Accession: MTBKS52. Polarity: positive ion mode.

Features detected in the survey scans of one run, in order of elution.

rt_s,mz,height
241,155.006,1.9e1
241,389.228,9.1e0
242,272.123,5.4e1
242,442.135,4.9e1
242,610.256,3.5e1
242,227.171,3.3e1
242,127.081,3.1e1
242,263.148,2.9e1
242,653.811,5.9e1
243,661.319,2.1e1
243,784.168,1.0e1
243,463.219,1.1e1
243,111.987,1.1e1
244,452.242,5.3e1
244,1294.205,4.7e1
245,445.128,1.2e1
245,293.074,3.8e1
246,612.166,5.0e1
246,102.096,1.4e1
246,595.167,4.3e1
246,612.177,3.4e1
247,151.044,5.6e1
248,447.102,3.5e1
248,159.106,3.9e1
248,335.136,2.3e1
248,956.127,1.7e1
249,587.151,6.0e1
249,603.113,3.9e1
249,610.269,3.6e1
249,1151.276,3.3e1
249,1696.483,3.3e1
249,1187.229,1.5e1
250,620.071,2.3e1
250,1184.245,4.8e1
250,902.133,9.1e0
251,1748.372,2.1e1
251,594.169,1.5e1
251,570.477,9.2e0
251,181.052,5.9e1
252,159.109,3.4e1
